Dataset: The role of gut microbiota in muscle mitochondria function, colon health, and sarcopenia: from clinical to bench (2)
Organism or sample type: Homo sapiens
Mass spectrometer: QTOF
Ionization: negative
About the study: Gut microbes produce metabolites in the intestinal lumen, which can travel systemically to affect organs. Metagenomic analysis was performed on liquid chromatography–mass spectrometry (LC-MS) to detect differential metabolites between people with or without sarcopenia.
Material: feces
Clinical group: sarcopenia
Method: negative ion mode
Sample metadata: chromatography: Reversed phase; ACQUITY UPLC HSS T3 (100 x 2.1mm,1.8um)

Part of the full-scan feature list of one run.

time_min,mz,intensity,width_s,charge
0.82,112.052,2.8e2,3,-
0.83,423.162,1.1e3,3,-
0.83,296.134,1.1e3,2,-
0.83,251.077,1.0e3,3,-
0.83,201.088,1.0e3,2,-
0.83,122.025,9.5e2,2,-
0.83,158.047,9.3e2,3,-
0.83,318.129,7.3e2,3,-
0.83,360.142,6.7e2,2,-
0.83,237.061,5.8e2,3,-
0.83,84.046,5.6e2,5,-
0.83,156.067,5.5e2,5,-
0.83,130.051,5.3e2,5,-
0.83,97.030,3.9e2,3,-
0.83,219.098,3.8e2,3,-
0.84,174.041,1.2e3,3,-
0.84,193.035,1.2e3,2,-
0.84,175.071,1.1e3,2,-
0.84,215.104,1.0e3,3,-
0.84,526.177,9.5e2,3,-
0.84,177.040,9.0e2,3,-
0.84,228.098,8.7e2,2,-
0.84,258.057,8.1e2,3,-
0.84,347.108,7.3e2,3,-
0.84,131.035,7.0e2,4,-
0.84,201.124,7.0e2,3,-
0.84,190.071,6.9e2,2,-
0.84,217.081,6.8e2,2,-
0.84,115.003,6.7e2,3,-
0.84,284.124,6.7e2,3,-
0.84,377.084,6.2e2,3,-
0.84,371.155,6.2e2,2,-
0.84,399.115,6.1e2,2,-
0.84,93.046,6.1e2,3,-
0.84,215.032,6.0e2,3,-
0.84,263.076,5.9e2,2,-
0.84,305.134,5.5e2,2,-
0.84,300.081,5.0e2,2,-
0.84,288.118,5.0e2,2,-
0.84,311.098,4.9e2,2,-
0.84,230.067,4.8e2,2,-
0.84,403.146,4.8e2,2,-
0.84,155.002,4.1e2,2,-
0.84,357.141,3.6e2,2,-
0.84,281.087,3.5e2,2,-
0.84,467.138,3.0e2,2,-
0.84,221.067,1.1e3,3,-
0.84,399.150,1.1e3,3,-
0.84,516.228,9.8e2,2,-
0.84,133.015,9.7e2,3,-
0.84,287.052,9.2e2,3,-
0.84,243.098,8.6e2,2,-
0.84,289.140,8.5e2,2,-
0.84,293.088,8.3e2,3,-
0.84,456.172,8.3e2,2,-
0.84,305.087,8.1e2,3,-
0.84,143.035,7.8e2,3,-
0.84,547.187,7.4e2,2,-
0.84,287.077,7.0e2,3,-
0.84,333.094,6.9e2,3,-
0.84,176.056,6.8e2,2,-
0.84,382.135,6.3e2,2,-
0.84,339.094,5.9e2,2,-
0.84,602.228,5.7e2,2,-
0.84,117.020,5.7e2,3,-
0.84,321.082,5.6e2,2,-
0.84,262.092,5.3e2,2,-
0.84,401.164,5.3e2,2,-
0.84,169.062,5.2e2,4,-
0.84,189.041,4.9e2,3,-
0.84,257.070,4.5e2,2,-
0.84,244.130,4.5e2,2,-
0.84,327.092,4.2e2,2,-
0.84,279.107,4.2e2,2,-
0.84,273.075,4.0e2,2,-
0.84,94.030,3.9e2,3,-
0.84,303.120,3.7e2,2,-
0.85,152.986,1.2e3,3,-
0.85,99.045,1.1e3,2,-
0.85,437.092,1.0e3,3,-
0.85,129.020,1.0e3,3,-
0.85,227.023,9.9e2,3,-
0.85,233.067,8.6e2,2,-
0.85,485.150,8.6e2,2,-
0.85,272.080,7.3e2,3,-
0.85,159.030,6.8e2,3,-
0.85,341.064,6.5e2,2,-
0.85,521.126,6.5e2,2,-
0.85,464.158,5.4e2,2,-
0.85,144.066,5.3e2,4,-
0.85,513.142,4.8e2,2,-
0.85,283.078,3.8e2,3,-
0.85,155.035,3.6e2,2,-
0.85,955.967,3.5e2,11,-
0.85,125.025,3.1e2,3,-
0.85,186.077,3.1e2,3,-
0.86,260.023,4.2e2,2,-
0.86,194.997,4.1e2,2,-
0.88,400.095,6.9e2,2,-
0.88,283.027,5.6e2,3,-
